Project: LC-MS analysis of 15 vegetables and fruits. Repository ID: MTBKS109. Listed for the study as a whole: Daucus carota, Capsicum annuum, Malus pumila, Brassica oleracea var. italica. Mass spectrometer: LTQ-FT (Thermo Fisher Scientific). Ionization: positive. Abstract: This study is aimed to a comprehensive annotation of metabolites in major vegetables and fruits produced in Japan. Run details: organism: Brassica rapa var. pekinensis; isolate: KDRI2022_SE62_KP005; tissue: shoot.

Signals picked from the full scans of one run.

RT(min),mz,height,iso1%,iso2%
94.37,532.344,5.8e3,-,-
94.44,279.159,6.9e3,-,-
94.44,737.234,6.3e3,-,-
94.44,654.531,6.2e3,-,-
94.44,614.245,5.5e3,-,-
94.52,190.050,1.0e4,-,-
94.52,1075.300,9.4e3,-,-
94.52,959.673,8.0e3,-,-
94.52,602.335,4.6e3,-,-
94.60,1076.322,6.6e3,-,-
94.67,653.601,4.9e3,-,-
94.80,968.571,7.1e3,-,-
94.80,668.602,6.8e3,-,-
94.80,239.212,5.6e3,-,-
94.80,522.535,4.8e3,-,-
94.86,440.245,1.0e4,-,-
94.86,522.248,9.6e3,-,-
94.86,617.281,7.6e3,-,-
94.95,522.289,2.0e4,-,-
94.95,1081.667,1.4e4,-,-
94.95,698.217,1.3e4,-,-
94.95,615.790,8.7e3,-,-
94.95,669.178,8.3e3,-,-
94.95,550.315,8.2e3,-,-
94.95,354.319,7.5e3,-,-
95.06,1046.708,1.6e4,-,-
95.06,967.410,1.3e4,-,-
95.06,810.990,1.1e4,85,-
95.06,846.060,9.3e3,-,-
95.06,680.481,9.1e3,-,-
95.06,549.314,7.9e3,-,-
95.06,1086.319,7.2e3,-,-
95.06,522.485,7.0e3,-,-
95.14,544.337,4.6e4,36,-
95.14,612.644,2.1e4,-,-
95.14,750.202,2.0e4,-,-
95.14,747.087,1.6e4,-,-
95.14,308.295,1.3e4,-,-
95.14,725.516,1.2e4,-,-
95.14,1071.668,9.0e3,-,-
